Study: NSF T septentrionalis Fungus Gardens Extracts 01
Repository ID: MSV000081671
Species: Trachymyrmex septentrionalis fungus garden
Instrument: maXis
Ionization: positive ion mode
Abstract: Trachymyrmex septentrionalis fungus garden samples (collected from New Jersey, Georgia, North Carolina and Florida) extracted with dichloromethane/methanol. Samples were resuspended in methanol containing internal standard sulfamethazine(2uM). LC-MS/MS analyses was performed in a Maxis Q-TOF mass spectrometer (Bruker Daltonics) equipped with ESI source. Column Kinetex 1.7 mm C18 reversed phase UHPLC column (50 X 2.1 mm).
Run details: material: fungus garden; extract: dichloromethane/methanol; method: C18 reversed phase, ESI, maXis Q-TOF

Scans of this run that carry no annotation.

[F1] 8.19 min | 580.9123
mz = 505.3384; height = 5629,
mz = 467.2938; height = 5737,
mz = 447.2916; height = 9633,
mz = 445.2743; height = 7421,
mz = 390.2505; height = 7631,
mz = 389.2524; height = 9999,
mz = 331.2195; height = 5839,
mz = 233.1737; height = 5107,
mz = 233.0699; height = 5000,
mz = 216.0805; height = 5000

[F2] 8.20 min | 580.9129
mz = 580.9044; height = 7265,
mz = 561.3641; height = 3999,
mz = 505.3358; height = 5732,
mz = 463.2757; height = 3532,
mz = 447.2895; height = 9999,
mz = 389.2468; height = 4834,
mz = 329.1870; height = 3532,
mz = 291.2284; height = 5468,
mz = 251.1576; height = 3601,
mz = 245.1946; height = 4399

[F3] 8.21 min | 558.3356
mz = 467.3862; height = 366,
mz = 385.2204; height = 779,
mz = 344.2078; height = 1277,
mz = 343.2067; height = 4585,
mz = 325.2725; height = 413,
mz = 303.0045; height = 354,
mz = 241.1488; height = 479,
mz = 240.1510; height = 553,
mz = 239.1413; height = 9999,
mz = 223.0486; height = 381

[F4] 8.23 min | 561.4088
mz = 528.9521; height = 1908,
mz = 475.2783; height = 1579,
mz = 344.2386; height = 2116,
mz = 344.2078; height = 3620,
mz = 343.2066; height = 4619,
mz = 304.1728; height = 1952,
mz = 252.2009; height = 1476,
mz = 240.1477; height = 2846,
mz = 239.1444; height = 9999,
mz = 193.1485; height = 1699

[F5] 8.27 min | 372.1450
mz = 372.1432; height = 4282,
mz = 370.3016; height = 644,
mz = 318.0742; height = 858,
mz = 317.0782; height = 1241,
mz = 316.0819; height = 9999,
mz = 261.0234; height = 737,
mz = 260.0240; height = 6362,
mz = 233.0737; height = 625,
mz = 191.1431; height = 1352,
mz = 189.1616; height = 840

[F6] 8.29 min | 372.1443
mz = 372.1470; height = 9999,
mz = 334.1642; height = 1940,
mz = 317.0807; height = 2944,
mz = 316.0821; height = 7782,
mz = 315.2508; height = 820,
mz = 262.0090; height = 531,
mz = 260.0242; height = 4123,
mz = 239.1518; height = 774,
mz = 219.0149; height = 1385,
mz = 182.1095; height = 1131

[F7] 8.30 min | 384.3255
mz = 384.3291; height = 9999,
mz = 382.3090; height = 6689,
mz = 302.2513; height = 1556,
mz = 300.2361; height = 2749,
mz = 285.2218; height = 2158,
mz = 267.2059; height = 1531,
mz = 260.0219; height = 3200,
mz = 243.1718; height = 2510,
mz = 197.1367; height = 2158,
mz = 187.1483; height = 3449

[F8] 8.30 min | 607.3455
mz = 607.3463; height = 9999,
mz = 526.3649; height = 411,
mz = 521.2773; height = 384,
mz = 445.2691; height = 374,
mz = 397.3295; height = 384,
mz = 355.1642; height = 365,
mz = 315.1355; height = 457,
mz = 288.9415; height = 388,
mz = 283.1794; height = 439,
mz = 276.8150; height = 453

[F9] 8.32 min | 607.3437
mz = 607.3445; height = 9999,
mz = 597.2579; height = 426,
mz = 551.3178; height = 1181,
mz = 504.3120; height = 498,
mz = 489.0886; height = 555,
mz = 435.1950; height = 555,
mz = 406.1911; height = 781,
mz = 329.0709; height = 493,
mz = 261.0143; height = 442,
mz = 242.1039; height = 611

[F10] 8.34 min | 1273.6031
mz = 718.2690; height = 558,
mz = 660.2882; height = 646,
mz = 659.2883; height = 728,
mz = 639.7207; height = 330,
mz = 639.3507; height = 364,
mz = 639.3147; height = 765,
mz = 638.3062; height = 3564,
mz = 637.3029; height = 9999,
mz = 582.2446; height = 405,
mz = 581.2346; height = 2081

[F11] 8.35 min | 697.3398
mz = 660.2904; height = 1748,
mz = 659.2889; height = 6469,
mz = 646.4172; height = 608,
mz = 639.3146; height = 613,
mz = 638.3037; height = 1166,
mz = 637.2955; height = 3523,
mz = 582.2471; height = 4282,
mz = 581.2428; height = 9999,
mz = 525.1813; height = 2185,
mz = 297.2839; height = 522

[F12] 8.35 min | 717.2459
mz = 681.6222; height = 816,
mz = 660.2895; height = 2656,
mz = 659.2863; height = 9999,
mz = 593.3806; height = 734,
mz = 581.2661; height = 801,
mz = 578.5188; height = 1639,
mz = 577.5175; height = 1737,
mz = 575.4956; height = 1197,
mz = 421.2433; height = 696,
mz = 283.2616; height = 1953

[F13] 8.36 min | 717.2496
mz = 687.3553; height = 825,
mz = 660.2865; height = 2634,
mz = 659.2864; height = 9999,
mz = 577.5154; height = 815,
mz = 575.5008; height = 1209,
mz = 529.3218; height = 881,
mz = 478.2707; height = 843,
mz = 435.2617; height = 984,
mz = 311.2515; height = 853,
mz = 201.1254; height = 1350

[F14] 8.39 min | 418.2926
mz = 418.2916; height = 9999,
mz = 364.0790; height = 3542,
mz = 335.0054; height = 1181,
mz = 306.1659; height = 3208,
mz = 305.1559; height = 1152,
mz = 305.0921; height = 1560,
mz = 289.1931; height = 1093,
mz = 261.0260; height = 2099,
mz = 255.2155; height = 1210,
mz = 245.1012; height = 976

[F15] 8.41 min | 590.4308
mz = 588.4203; height = 4644,
mz = 587.4242; height = 1731,
mz = 569.5341; height = 2172,
mz = 531.3722; height = 1784,
mz = 530.3420; height = 9999,
mz = 470.3220; height = 1854,
mz = 418.2245; height = 4274,
mz = 280.1508; height = 2102,
mz = 236.1537; height = 1819,
mz = 198.8590; height = 2084

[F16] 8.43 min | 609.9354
mz = 608.3472; height = 3357,
mz = 607.3478; height = 3579,
mz = 603.4031; height = 3161,
mz = 563.3759; height = 6889,
mz = 505.3359; height = 9999,
mz = 448.2860; height = 3283,
mz = 447.2903; height = 6323,
mz = 389.2458; height = 4741,
mz = 371.2457; height = 3161,
mz = 331.2060; height = 3703

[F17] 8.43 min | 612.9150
mz = 612.9144; height = 9999,
mz = 561.3576; height = 496,
mz = 505.3256; height = 1333,
mz = 447.2937; height = 3036,
mz = 429.2742; height = 596,
mz = 406.9031; height = 551,
mz = 389.2534; height = 1513,
mz = 387.2276; height = 551,
mz = 331.2060; height = 942,
mz = 239.0971; height = 561

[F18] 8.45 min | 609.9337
mz = 607.3335; height = 9711,
mz = 563.3770; height = 7738,
mz = 523.3245; height = 3662,
mz = 505.3316; height = 9999,
mz = 447.2879; height = 7485,
mz = 389.2460; height = 8407,
mz = 331.2055; height = 8090,
mz = 328.1855; height = 3408,
mz = 313.1995; height = 7768,
mz = 233.1881; height = 4585

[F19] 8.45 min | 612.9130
mz = 612.9143; height = 9999,
mz = 609.3334; height = 1222,
mz = 563.3839; height = 667,
mz = 561.3681; height = 718,
mz = 505.3350; height = 1947,
mz = 447.2881; height = 1877,
mz = 389.2499; height = 882,
mz = 332.2313; height = 624,
mz = 311.1451; height = 674,
mz = 206.1372; height = 624

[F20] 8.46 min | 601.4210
mz = 563.3782; height = 2741,
mz = 543.3779; height = 2988,
mz = 521.3871; height = 1982,
mz = 505.3402; height = 3337,
mz = 487.3245; height = 1880,
mz = 447.2955; height = 9999,
mz = 389.2547; height = 2026,
mz = 332.2090; height = 2478,
mz = 313.1978; height = 2215,
mz = 251.1921; height = 1953

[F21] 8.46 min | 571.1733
mz = 571.1704; height = 9999,
mz = 569.5293; height = 5571,
mz = 404.1856; height = 5048,
mz = 399.0288; height = 3715,
mz = 392.1131; height = 1597,
mz = 331.2188; height = 3366,
mz = 314.2905; height = 1582,
mz = 313.2112; height = 1582,
mz = 295.1949; height = 1712,
mz = 233.0085; height = 1597

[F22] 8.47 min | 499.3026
mz = 499.3023; height = 9999,
mz = 473.7542; height = 297,
mz = 423.0081; height = 301,
mz = 343.2032; height = 508,
mz = 335.3957; height = 317,
mz = 335.2175; height = 705,
mz = 285.7912; height = 354,
mz = 251.0241; height = 391,
mz = 208.1312; height = 284,
mz = 199.9696; height = 411

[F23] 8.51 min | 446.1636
mz = 428.2524; height = 1047,
mz = 375.0394; height = 825,
mz = 303.0513; height = 704,
mz = 302.0444; height = 954,
mz = 301.0511; height = 1872,
mz = 300.0511; height = 9999,
mz = 296.2069; height = 983,
mz = 295.2007; height = 2363,
mz = 243.1209; height = 760,
mz = 237.1662; height = 825

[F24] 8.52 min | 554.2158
mz = 554.2176; height = 1769,
mz = 356.0694; height = 2124,
mz = 355.0716; height = 3012,
mz = 299.0624; height = 4375,
mz = 285.0076; height = 1905,
mz = 266.9982; height = 1349,
mz = 240.1453; height = 2937,
mz = 239.1436; height = 9999,
mz = 225.0427; height = 3916,
mz = 223.0643; height = 1969

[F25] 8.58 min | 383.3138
mz = 383.3127; height = 9999,
mz = 364.0386; height = 1384,
mz = 363.3108; height = 1789,
mz = 339.1580; height = 1255,
mz = 272.0428; height = 1402,
mz = 255.0433; height = 2085,
mz = 204.1823; height = 1328,
mz = 201.0192; height = 1512,
mz = 191.1458; height = 1328,
mz = 167.9921; height = 1421

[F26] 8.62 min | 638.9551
mz = 637.3307; height = 4077,
mz = 621.4142; height = 3950,
mz = 563.3766; height = 4299,
mz = 527.1819; height = 3503,
mz = 507.3414; height = 3503,
mz = 505.3327; height = 9999,
mz = 447.2868; height = 6591,
mz = 389.2502; height = 5795,
mz = 291.2204; height = 3281,
mz = 175.1351; height = 3503

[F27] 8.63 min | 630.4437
mz = 621.4237; height = 3383,
mz = 505.3346; height = 9999,
mz = 448.3036; height = 3806,
mz = 447.2944; height = 5517,
mz = 421.2570; height = 2389,
mz = 389.2469; height = 4101,
mz = 358.3069; height = 2198,
mz = 331.2098; height = 2178,
mz = 309.2346; height = 3403,
mz = 308.1544; height = 3784

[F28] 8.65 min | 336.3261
mz = 336.3297; height = 9999,
mz = 256.2635; height = 3718,
mz = 254.2498; height = 2464,
mz = 238.2229; height = 1267,
mz = 237.2220; height = 1493,
mz = 224.1294; height = 1070,
mz = 220.2150; height = 1338,
mz = 219.2056; height = 1380,
mz = 198.1869; height = 1366,
mz = 177.1637; height = 1633

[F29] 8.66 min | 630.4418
mz = 563.3737; height = 1726,
mz = 505.3363; height = 2025,
mz = 448.2989; height = 2097,
mz = 447.2927; height = 9999,
mz = 445.2715; height = 1669,
mz = 390.2647; height = 1583,
mz = 389.2539; height = 4379,
mz = 376.3192; height = 1711,
mz = 331.2148; height = 2025,
mz = 313.1937; height = 2340

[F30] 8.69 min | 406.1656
mz = 406.1613; height = 1236,
mz = 357.0718; height = 1470,
mz = 327.1855; height = 1416,
mz = 239.1820; height = 9999,
mz = 217.1602; height = 1344,
mz = 183.1169; height = 2330,
mz = 169.9952; height = 1255,
mz = 169.0016; height = 1649,
mz = 168.0255; height = 1200,
mz = 167.9969; height = 2007

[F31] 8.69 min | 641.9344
mz = 641.9349; height = 9999,
mz = 621.4121; height = 1155,
mz = 563.3690; height = 772,
mz = 505.3311; height = 1624,
mz = 503.3232; height = 580,
mz = 448.2954; height = 797,
mz = 447.2922; height = 1266,
mz = 389.2496; height = 1317,
mz = 285.0843; height = 555,
mz = 186.1255; height = 681

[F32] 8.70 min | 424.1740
mz = 422.2965; height = 756,
mz = 324.9950; height = 370,
mz = 281.0203; height = 768,
mz = 240.1807; height = 1262,
mz = 239.1789; height = 9999,
mz = 197.1261; height = 663,
mz = 183.1147; height = 1089,
mz = 169.9934; height = 414,
mz = 167.9954; height = 1684,
mz = 99.0245; height = 378

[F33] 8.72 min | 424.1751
mz = 422.3753; height = 1411,
mz = 406.1748; height = 2009,
mz = 337.1759; height = 1350,
mz = 276.9849; height = 1273,
mz = 255.2452; height = 1472,
mz = 240.1808; height = 2408,
mz = 239.1796; height = 9999,
mz = 198.1344; height = 1211,
mz = 183.1280; height = 1350,
mz = 167.9929; height = 6425

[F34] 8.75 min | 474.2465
mz = 474.2467; height = 4038,
mz = 436.3527; height = 1091,
mz = 419.1847; height = 3274,
mz = 418.1792; height = 9472,
mz = 362.1820; height = 911,
mz = 324.1385; height = 1271,
mz = 287.8984; height = 978,
mz = 268.0754; height = 922,
mz = 251.0413; height = 1193,
mz = 191.1434; height = 9999

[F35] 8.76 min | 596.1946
mz = 596.1927; height = 9999,
mz = 540.1272; height = 2339,
mz = 537.3409; height = 828,
mz = 448.0928; height = 1064,
mz = 447.0981; height = 2347,
mz = 446.0915; height = 4401,
mz = 406.0644; height = 1003,
mz = 383.2202; height = 1095,
mz = 291.1565; height = 871,
mz = 191.1435; height = 4599

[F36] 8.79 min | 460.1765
mz = 457.3552; height = 1142,
mz = 357.1086; height = 1385,
mz = 356.1147; height = 3437,
mz = 293.1896; height = 3171,
mz = 279.1734; height = 2717,
mz = 238.1312; height = 1241,
mz = 237.1269; height = 9999,
mz = 233.1559; height = 975,
mz = 209.1337; height = 4145,
mz = 198.1594; height = 1241

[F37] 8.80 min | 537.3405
mz = 537.3454; height = 9999,
mz = 520.3635; height = 1583,
mz = 477.3218; height = 1565,
mz = 476.3157; height = 1694,
mz = 365.1867; height = 2339,
mz = 270.3102; height = 1639,
mz = 242.1867; height = 1510,
mz = 235.1682; height = 1878,
mz = 213.0735; height = 2302,
mz = 212.9577; height = 1786

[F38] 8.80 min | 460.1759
mz = 404.1099; height = 740,
mz = 356.1155; height = 4355,
mz = 293.1895; height = 2707,
mz = 279.1703; height = 749,
mz = 239.1320; height = 936,
mz = 238.1339; height = 1836,
mz = 237.1285; height = 9999,
mz = 209.1311; height = 1949,
mz = 199.1458; height = 452,
mz = 195.1149; height = 452

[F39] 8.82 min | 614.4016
mz = 611.4105; height = 2162,
mz = 549.2775; height = 1231,
mz = 447.2752; height = 3064,
mz = 405.7006; height = 1327,
mz = 400.2699; height = 5717,
mz = 399.2676; height = 4624,
mz = 326.1607; height = 2367,
mz = 295.2004; height = 2790,
mz = 239.1450; height = 9999,
mz = 191.1412; height = 2230

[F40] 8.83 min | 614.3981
mz = 463.2520; height = 803,
mz = 447.2668; height = 2378,
mz = 399.2673; height = 4221,
mz = 345.1980; height = 859,
mz = 343.2041; height = 3537,
mz = 295.2082; height = 2014,
mz = 240.1472; height = 2390,
mz = 239.1423; height = 9999,
mz = 192.1453; height = 809,
mz = 191.1422; height = 1932

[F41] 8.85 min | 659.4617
mz = 657.4376; height = 2693,
mz = 657.3990; height = 2922,
mz = 563.5072; height = 2571,
mz = 563.3751; height = 7094,
mz = 505.3322; height = 7885,
mz = 447.2948; height = 9999,
mz = 389.2471; height = 7568,
mz = 343.2100; height = 2534,
mz = 331.2177; height = 2922,
mz = 239.1437; height = 5371

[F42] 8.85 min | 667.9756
mz = 652.4720; height = 3215,
mz = 621.4260; height = 3864,
mz = 563.4075; height = 4025,
mz = 563.3719; height = 4973,
mz = 551.4959; height = 3811,
mz = 506.3400; height = 4755,
mz = 505.3357; height = 9999,
mz = 389.2440; height = 6782,
mz = 351.3078; height = 5839,
mz = 197.1132; height = 3513

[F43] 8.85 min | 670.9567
mz = 670.9540; height = 9999,
mz = 621.4111; height = 715,
mz = 575.5046; height = 822,
mz = 564.3802; height = 1004,
mz = 563.3813; height = 1709,
mz = 555.3234; height = 680,
mz = 449.2985; height = 781,
mz = 447.2939; height = 1435,
mz = 389.2523; height = 1415,
mz = 313.2029; height = 776

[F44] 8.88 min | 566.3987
mz = 401.2744; height = 1799,
mz = 400.2811; height = 1784,
mz = 399.2631; height = 6523,
mz = 351.2697; height = 3642,
mz = 294.1388; height = 2234,
mz = 282.2740; height = 1634,
mz = 239.1449; height = 6176,
mz = 239.1036; height = 1499,
mz = 193.1561; height = 1634,
mz = 191.1434; height = 9999

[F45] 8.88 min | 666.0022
mz = 663.3991; height = 2568,
mz = 621.4185; height = 4677,
mz = 563.3790; height = 5746,
mz = 505.3348; height = 9999,
mz = 503.3097; height = 2644,
mz = 447.2881; height = 7060,
mz = 389.2653; height = 2661,
mz = 239.1434; height = 2458,
mz = 237.2179; height = 3567,
mz = 233.1717; height = 2568

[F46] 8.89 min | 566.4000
mz = 415.2589; height = 1655,
mz = 400.2702; height = 1655,
mz = 399.2654; height = 5375,
mz = 351.2715; height = 3327,
mz = 343.2027; height = 1597,
mz = 310.3159; height = 1824,
mz = 295.2051; height = 2311,
mz = 239.1438; height = 8056,
mz = 192.1446; height = 1529,
mz = 191.1447; height = 9999

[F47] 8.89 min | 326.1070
mz = 324.3297; height = 798,
mz = 244.2541; height = 857,
mz = 243.2589; height = 2131,
mz = 242.2486; height = 2964,
mz = 241.1936; height = 1631,
mz = 213.1186; height = 1059,
mz = 202.9673; height = 1047,
mz = 201.9601; height = 3762,
mz = 200.9580; height = 798,
mz = 199.9647; height = 9999

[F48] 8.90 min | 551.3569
mz = 551.3510; height = 9999,
mz = 479.3175; height = 2131,
mz = 439.2337; height = 7997,
mz = 379.2137; height = 2168,
mz = 321.1807; height = 2206,
mz = 267.0811; height = 2541,
mz = 249.1185; height = 2131,
mz = 231.1753; height = 4448,
mz = 191.1472; height = 2298,
mz = 185.0751; height = 3552

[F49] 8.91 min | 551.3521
mz = 551.3586; height = 9999,
mz = 549.5179; height = 1149,
mz = 549.3158; height = 953,
mz = 491.3300; height = 1551,
mz = 440.2325; height = 1592,
mz = 439.2393; height = 2112,
mz = 438.1523; height = 1306,
mz = 267.0849; height = 1395,
mz = 250.1465; height = 1689,
mz = 185.0814; height = 1719

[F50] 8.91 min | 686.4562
mz = 686.4616; height = 576,
mz = 447.1866; height = 665,
mz = 446.1881; height = 564,
mz = 445.1875; height = 6572,
mz = 415.1790; height = 524,
mz = 335.1826; height = 2248,
mz = 280.1306; height = 1152,
mz = 279.1232; height = 9999,
mz = 219.1757; height = 925,
mz = 205.1236; height = 929

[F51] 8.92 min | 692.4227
mz = 692.4232; height = 9999,
mz = 688.4134; height = 521,
mz = 657.3932; height = 582,
mz = 565.3693; height = 515,
mz = 549.4876; height = 1208,
mz = 334.1651; height = 631,
mz = 317.1841; height = 564,
mz = 299.2517; height = 656,
mz = 280.1263; height = 656,
mz = 209.1520; height = 625

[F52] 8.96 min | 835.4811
mz = 835.4777; height = 9999,
mz = 803.3403; height = 289,
mz = 774.5040; height = 230,
mz = 614.9299; height = 278,
mz = 577.4894; height = 275,
mz = 474.2892; height = 260,
mz = 460.2922; height = 295,
mz = 394.0714; height = 242,
mz = 227.2106; height = 325,
mz = 212.1334; height = 275

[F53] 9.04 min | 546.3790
mz = 546.3724; height = 9999,
mz = 544.3521; height = 750,
mz = 435.2605; height = 1128,
mz = 434.2489; height = 2578,
mz = 378.2100; height = 1006,
mz = 234.1165; height = 641,
mz = 228.9962; height = 679,
mz = 225.0731; height = 743,
mz = 197.0797; height = 705,
mz = 183.0766; height = 654

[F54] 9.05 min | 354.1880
mz = 354.1894; height = 9999,
mz = 310.1369; height = 605,
mz = 271.1919; height = 619,
mz = 269.0739; height = 1163,
mz = 268.0800; height = 2051,
mz = 230.0450; height = 693,
mz = 229.0500; height = 746,
mz = 228.0460; height = 5844,
mz = 200.0306; height = 578,
mz = 167.0732; height = 1183

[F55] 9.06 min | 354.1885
mz = 354.1878; height = 9999,
mz = 352.2001; height = 262,
mz = 310.3472; height = 290,
mz = 292.1075; height = 323,
mz = 273.1110; height = 269,
mz = 270.2953; height = 359,
mz = 268.0813; height = 947,
mz = 229.0525; height = 807,
mz = 228.0466; height = 5546,
mz = 168.9964; height = 312

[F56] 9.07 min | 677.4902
mz = 675.4695; height = 3586,
mz = 674.4587; height = 9999,
mz = 548.3238; height = 1776,
mz = 509.4966; height = 1634,
mz = 421.2078; height = 1651,
mz = 367.2826; height = 2450,
mz = 355.7420; height = 1776,
mz = 291.2145; height = 1740,
mz = 254.1529; height = 1989,
mz = 199.1255; height = 1829

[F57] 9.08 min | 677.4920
mz = 675.4741; height = 2783,
mz = 675.4127; height = 4219,
mz = 674.4545; height = 9999,
mz = 577.5125; height = 2145,
mz = 548.3909; height = 2234,
mz = 406.1757; height = 2393,
mz = 403.2676; height = 1844,
mz = 379.2654; height = 2624,
mz = 291.2147; height = 2234,
mz = 271.2414; height = 1844

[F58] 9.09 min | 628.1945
mz = 359.0276; height = 2895,
mz = 357.0682; height = 2668,
mz = 356.0717; height = 3335,
mz = 355.0697; height = 9999,
mz = 303.0162; height = 1564,
mz = 299.0620; height = 4655,
mz = 285.0100; height = 5732,
mz = 266.1407; height = 1957,
mz = 225.0455; height = 2861,
mz = 223.0647; height = 3845

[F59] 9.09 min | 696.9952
mz = 621.4324; height = 3259,
mz = 524.4709; height = 3972,
mz = 523.4769; height = 9999,
mz = 509.4568; height = 2717,
mz = 506.3513; height = 2632,
mz = 505.3312; height = 3283,
mz = 447.2891; height = 5410,
mz = 389.2484; height = 3591,
mz = 360.3192; height = 2583,
mz = 331.2087; height = 1870

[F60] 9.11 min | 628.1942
mz = 359.0254; height = 4108,
mz = 357.0638; height = 2190,
mz = 356.0696; height = 4526,
mz = 355.0700; height = 9999,
mz = 341.0160; height = 1867,
mz = 303.0189; height = 2309,
mz = 299.0632; height = 5004,
mz = 285.0117; height = 4338,
mz = 225.0442; height = 3872,
mz = 223.0633; height = 2895

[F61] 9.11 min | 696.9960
mz = 679.4750; height = 507,
mz = 545.3640; height = 305,
mz = 523.4711; height = 1312,
mz = 505.3368; height = 392,
mz = 447.2922; height = 520,
mz = 389.2536; height = 403,
mz = 361.3255; height = 2798,
mz = 360.3240; height = 9999,
mz = 331.2092; height = 387,
mz = 233.1749; height = 536

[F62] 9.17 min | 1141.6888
mz = 686.4161; height = 1793,
mz = 685.4140; height = 3108,
mz = 667.4001; height = 2690,
mz = 568.3256; height = 1800,
mz = 457.2798; height = 9999,
mz = 439.2696; height = 5322,
mz = 357.1909; height = 3010,
mz = 339.1823; height = 2340,
mz = 229.1445; height = 5717,
mz = 211.1338; height = 6171

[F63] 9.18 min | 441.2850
mz = 439.3652; height = 1352,
mz = 434.2542; height = 1238,
mz = 368.8470; height = 1369,
mz = 296.1741; height = 2639,
mz = 295.1736; height = 9423,
mz = 279.1646; height = 2344,
mz = 278.1625; height = 4389,
mz = 277.1615; height = 9999,
mz = 180.9455; height = 2145,
mz = 179.0510; height = 4472

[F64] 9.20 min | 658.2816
mz = 658.2736; height = 8368,
mz = 599.4429; height = 2802,
mz = 491.2949; height = 2037,
mz = 413.2458; height = 1741,
mz = 405.1060; height = 1567,
mz = 404.1164; height = 3962,
mz = 297.2088; height = 1876,
mz = 296.2042; height = 3579,
mz = 295.2047; height = 9999,
mz = 237.1252; height = 3396

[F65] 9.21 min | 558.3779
mz = 558.3762; height = 9999,
mz = 501.3813; height = 3191,
mz = 500.3635; height = 5600,
mz = 448.2575; height = 4253,
mz = 446.2560; height = 5556,
mz = 305.1715; height = 2344,
mz = 254.1433; height = 8505,
mz = 236.1325; height = 3012,
mz = 218.1212; height = 3984,
mz = 197.0791; height = 2433

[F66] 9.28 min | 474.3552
mz = 474.3543; height = 9999,
mz = 413.2640; height = 231,
mz = 364.3476; height = 693,
mz = 363.2332; height = 1439,
mz = 362.2274; height = 4216,
mz = 306.0466; height = 320,
mz = 274.2205; height = 287,
mz = 232.1044; height = 241,
mz = 229.0075; height = 317,
mz = 187.0571; height = 482

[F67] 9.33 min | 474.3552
mz = 474.3544; height = 9999,
mz = 365.1931; height = 2197,
mz = 363.2382; height = 4484,
mz = 362.2286; height = 6342,
mz = 360.2122; height = 2463,
mz = 333.0865; height = 1224,
mz = 305.1299; height = 1460,
mz = 265.1462; height = 1150,
mz = 250.1031; height = 2153,
mz = 249.0622; height = 1651

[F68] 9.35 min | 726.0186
mz = 621.4183; height = 2939,
mz = 563.3628; height = 1859,
mz = 447.2935; height = 2434,
mz = 414.2621; height = 2181,
mz = 413.2671; height = 9667,
mz = 389.2600; height = 2081,
mz = 364.3601; height = 2363,
mz = 361.2131; height = 2141,
mz = 337.1024; height = 9999,
mz = 313.1986; height = 1828

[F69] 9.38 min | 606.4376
mz = 606.4320; height = 4006,
mz = 559.4503; height = 2500,
mz = 513.4525; height = 2942,
mz = 494.3141; height = 2389,
mz = 434.2913; height = 3977,
mz = 336.1813; height = 2915,
mz = 322.1667; height = 3217,
mz = 276.1581; height = 9999,
mz = 258.1419; height = 4294,
mz = 217.1205; height = 2968

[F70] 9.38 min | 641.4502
mz = 641.4548; height = 2416,
mz = 638.4802; height = 1654,
mz = 478.3306; height = 1550,
mz = 477.3188; height = 9999,
mz = 413.2691; height = 2093,
mz = 389.2377; height = 1537,
mz = 335.2003; height = 3928,
mz = 281.1382; height = 2842,
mz = 263.1284; height = 1756,
mz = 235.1304; height = 3073

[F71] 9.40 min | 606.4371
mz = 606.4342; height = 3015,
mz = 547.2868; height = 1997,
mz = 434.2831; height = 2702,
mz = 364.1701; height = 4231,
mz = 336.1800; height = 3459,
mz = 322.1673; height = 5000,
mz = 295.2036; height = 3303,
mz = 289.0865; height = 2885,
mz = 276.1587; height = 9999,
mz = 217.1276; height = 2428

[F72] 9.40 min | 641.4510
mz = 641.4564; height = 898,
mz = 597.4276; height = 829,
mz = 478.3411; height = 1131,
mz = 477.3193; height = 9999,
mz = 475.3424; height = 976,
mz = 471.3261; height = 941,
mz = 311.0676; height = 872,
mz = 279.8041; height = 907,
mz = 235.1359; height = 2193,
mz = 203.0847; height = 855

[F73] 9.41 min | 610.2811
mz = 610.2817; height = 1229,
mz = 443.2908; height = 520,
mz = 357.1186; height = 317,
mz = 356.1140; height = 1422,
mz = 296.2083; height = 2018,
mz = 295.2054; height = 9999,
mz = 289.0824; height = 542,
mz = 281.1523; height = 442,
mz = 277.1642; height = 475,
mz = 217.1572; height = 734

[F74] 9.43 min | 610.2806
mz = 610.2767; height = 1955,
mz = 554.2194; height = 450,
mz = 443.2926; height = 600,
mz = 356.1141; height = 1261,
mz = 297.2164; height = 338,
mz = 296.2089; height = 2027,
mz = 295.2059; height = 9999,
mz = 281.1541; height = 539,
mz = 276.1583; height = 388,
mz = 217.1579; height = 860

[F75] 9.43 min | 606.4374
mz = 434.2911; height = 939,
mz = 364.1790; height = 906,
mz = 336.1801; height = 1229,
mz = 322.1639; height = 1792,
mz = 295.2051; height = 9999,
mz = 281.1500; height = 911,
mz = 276.1586; height = 2330,
mz = 258.1472; height = 1911,
mz = 235.1343; height = 1058,
mz = 217.1227; height = 989

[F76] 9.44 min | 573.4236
mz = 573.4197; height = 9999,
mz = 571.4786; height = 1889,
mz = 570.5098; height = 1051,
mz = 461.3036; height = 2048,
mz = 304.2578; height = 1019,
mz = 277.2578; height = 1061,
mz = 254.1060; height = 1242,
mz = 241.0727; height = 2027,
mz = 223.0658; height = 1199,
mz = 195.0644; height = 998

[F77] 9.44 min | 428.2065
mz = 428.2054; height = 6923,
mz = 373.1476; height = 1540,
mz = 372.1470; height = 5820,
mz = 317.0835; height = 4255,
mz = 316.1287; height = 870,
mz = 316.0824; height = 9999,
mz = 260.0179; height = 6088,
mz = 201.1644; height = 854,
mz = 191.1394; height = 1075,
mz = 167.9921; height = 1357

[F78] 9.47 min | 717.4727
mz = 717.4775; height = 1891,
mz = 578.5224; height = 2062,
mz = 577.5135; height = 2232,
mz = 575.5037; height = 2905,
mz = 552.2067; height = 8905,
mz = 524.4752; height = 2232,
mz = 523.4705; height = 7343,
mz = 453.2175; height = 3491,
mz = 343.2024; height = 2280,
mz = 195.0029; height = 9999

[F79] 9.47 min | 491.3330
mz = 491.3329; height = 9999,
mz = 379.2111; height = 4545,
mz = 377.1793; height = 970,
mz = 361.1932; height = 907,
mz = 361.1503; height = 1099,
mz = 321.1268; height = 2146,
mz = 256.1700; height = 907,
mz = 248.0234; height = 907,
mz = 241.1982; height = 2490,
mz = 196.8295; height = 881

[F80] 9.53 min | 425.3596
mz = 425.3595; height = 9999,
mz = 420.1480; height = 298,
mz = 372.1367; height = 553,
mz = 355.2249; height = 425,
mz = 316.0834; height = 765,
mz = 281.1070; height = 383,
mz = 280.1062; height = 330,
mz = 260.1393; height = 282,
mz = 260.0185; height = 585,
mz = 257.2314; height = 696

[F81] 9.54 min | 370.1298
mz = 370.1312; height = 1083,
mz = 368.4349; height = 417,
mz = 368.2611; height = 323,
mz = 314.0683; height = 1871,
mz = 313.0588; height = 478,
mz = 288.0774; height = 327,
mz = 204.1449; height = 339,
mz = 201.9625; height = 763,
mz = 200.9680; height = 1092,
mz = 199.9665; height = 9999

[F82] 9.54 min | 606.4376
mz = 606.4325; height = 2966,
mz = 546.4163; height = 1022,
mz = 494.3103; height = 1548,
mz = 434.2927; height = 2140,
mz = 388.2830; height = 1168,
mz = 323.1692; height = 1343,
mz = 322.1648; height = 9999,
mz = 304.1573; height = 1929,
mz = 276.1597; height = 2408,
mz = 258.1527; height = 906

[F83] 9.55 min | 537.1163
mz = 372.1241; height = 978,
mz = 371.1331; height = 2230,
mz = 370.1298; height = 9999,
mz = 316.0616; height = 396,
mz = 315.0702; height = 526,
mz = 314.0684; height = 2522

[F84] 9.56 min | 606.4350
mz = 606.4394; height = 1380,
mz = 546.4248; height = 1033,
mz = 434.2887; height = 2727,
mz = 416.2769; height = 1232,
mz = 388.2817; height = 803,
mz = 323.1705; height = 1537,
mz = 322.1647; height = 9999,
mz = 304.1546; height = 3393,
mz = 277.1627; height = 922,
mz = 276.1604; height = 3127

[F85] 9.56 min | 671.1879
mz = 506.2040; height = 1084,
mz = 505.2043; height = 2968,
mz = 504.2024; height = 9999,
mz = 356.1119; height = 413,
mz = 330.0993; height = 622,
mz = 191.1445; height = 485,
mz = 175.1100; height = 346

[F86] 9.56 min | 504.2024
mz = 504.2030; height = 2236,
mz = 392.0799; height = 1798,
mz = 356.1166; height = 1312,
mz = 295.1906; height = 1410,
mz = 274.0337; height = 2138,
mz = 251.0448; height = 9999,
mz = 207.9853; height = 1701,
mz = 191.1440; height = 4946,
mz = 181.0888; height = 1276,
mz = 175.1102; height = 2600

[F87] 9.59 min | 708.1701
mz = 708.1670; height = 9999,
mz = 523.4750; height = 3948,
mz = 358.0682; height = 1346,
mz = 357.0666; height = 3086,
mz = 356.0698; height = 1941,
mz = 355.0732; height = 2248,
mz = 343.0193; height = 1376,
mz = 301.0587; height = 1613,
mz = 287.0027; height = 1371,
mz = 286.0111; height = 1623

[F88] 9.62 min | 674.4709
mz = 533.4504; height = 6765,
mz = 505.2036; height = 2219,
mz = 504.2026; height = 9999,
mz = 477.3280; height = 2235,
mz = 421.2622; height = 6686,
mz = 350.1973; height = 3046,
mz = 335.2202; height = 6031,
mz = 312.1428; height = 2344,
mz = 299.2575; height = 4469,
mz = 294.1344; height = 4702

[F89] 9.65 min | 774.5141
mz = 774.5122; height = 9999,
mz = 772.4961; height = 959,
mz = 719.5135; height = 897,
mz = 715.4906; height = 1048,
mz = 714.4902; height = 1450,
mz = 505.3379; height = 529,
mz = 409.2398; height = 467,
mz = 335.1711; height = 715,
mz = 334.1639; height = 608,
mz = 195.0111; height = 691

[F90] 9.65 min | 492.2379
mz = 492.2372; height = 1229,
mz = 358.2249; height = 1820,
mz = 357.2222; height = 6313,
mz = 347.1199; height = 2242,
mz = 346.1272; height = 9999,
mz = 286.8240; height = 1229,
mz = 264.0836; height = 1037,
mz = 212.0533; height = 2219,
mz = 211.1127; height = 1365,
mz = 202.0712; height = 1133

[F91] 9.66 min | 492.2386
mz = 489.3000; height = 1847,
mz = 357.2235; height = 6640,
mz = 347.1369; height = 2883,
mz = 346.1288; height = 9999,
mz = 263.0724; height = 1394,
mz = 258.2243; height = 1108,
mz = 212.0140; height = 1431,
mz = 211.1129; height = 1323,
mz = 185.8939; height = 1144,
mz = 179.0831; height = 1108

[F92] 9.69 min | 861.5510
mz = 731.4120; height = 1559,
mz = 675.3519; height = 1783,
mz = 619.2892; height = 1811,
mz = 563.2274; height = 2341,
mz = 528.3033; height = 2654,
mz = 527.3018; height = 9110,
mz = 472.2414; height = 2697,
mz = 471.2384; height = 9047,
mz = 416.1790; height = 2032,
mz = 415.1743; height = 9999

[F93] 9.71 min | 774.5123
mz = 774.5155; height = 9999,
mz = 772.4960; height = 674,
mz = 715.5090; height = 631,
mz = 714.4871; height = 1252,
mz = 389.2507; height = 318,
mz = 352.1783; height = 306,
mz = 335.1671; height = 381,
mz = 334.1632; height = 969,
mz = 316.1477; height = 357,
mz = 288.1631; height = 496

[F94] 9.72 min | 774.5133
mz = 774.5076; height = 9999,
mz = 772.5601; height = 564,
mz = 772.5018; height = 1424,
mz = 737.4923; height = 523,
mz = 714.4882; height = 2019,
mz = 679.4567; height = 638,
mz = 335.1679; height = 1300,
mz = 334.1620; height = 1501,
mz = 288.1588; height = 535,
mz = 195.0047; height = 549

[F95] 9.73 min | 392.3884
mz = 392.3848; height = 9999,
mz = 365.2059; height = 1683,
mz = 310.3157; height = 1230,
mz = 294.0326; height = 1507,
mz = 293.2876; height = 1171,
mz = 277.2750; height = 1507,
mz = 268.2982; height = 1157,
mz = 263.1677; height = 1127,
mz = 207.2057; height = 1273,
mz = 193.1904; height = 1069

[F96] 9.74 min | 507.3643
mz = 393.1579; height = 6870,
mz = 392.3838; height = 6870,
mz = 363.7871; height = 8095,
mz = 357.2208; height = 9999,
mz = 346.1301; height = 7607,
mz = 251.0460; height = 6010,
mz = 245.0625; height = 7363,
mz = 232.0809; height = 7665,
mz = 203.1433; height = 6072,
mz = 191.1087; height = 6196

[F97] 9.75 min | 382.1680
mz = 380.3936; height = 399,
mz = 380.2507; height = 387,
mz = 341.3582; height = 438,
mz = 340.3518; height = 848,
mz = 296.2959; height = 478,
mz = 284.2900; height = 484,
mz = 201.9622; height = 1874,
mz = 200.9683; height = 1333,
mz = 200.7654; height = 421,
mz = 199.9668; height = 9999

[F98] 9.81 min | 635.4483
mz = 635.4447; height = 9999,
mz = 633.4385; height = 5273,
mz = 523.3375; height = 1750,
mz = 521.3036; height = 1618,
mz = 468.1443; height = 1250,
mz = 466.1451; height = 1631,
mz = 309.1277; height = 1297,
mz = 280.2071; height = 2690,
mz = 273.1163; height = 1310,
mz = 242.0842; height = 1571

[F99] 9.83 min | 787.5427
mz = 787.5441; height = 9999,
mz = 785.5489; height = 969,
mz = 728.5195; height = 1525,
mz = 727.5239; height = 3645,
mz = 706.5278; height = 1135,
mz = 705.5409; height = 2262,
mz = 626.5193; height = 886,
mz = 615.4293; height = 895,
mz = 362.1985; height = 862,
mz = 246.1161; height = 928

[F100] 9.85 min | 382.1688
mz = 380.3818; height = 1081,
mz = 299.3168; height = 1758,
mz = 298.3089; height = 6918,
mz = 203.9613; height = 439,
mz = 201.9640; height = 473,
mz = 199.9653; height = 9999,
mz = 166.9832; height = 605,
mz = 165.9762; height = 427
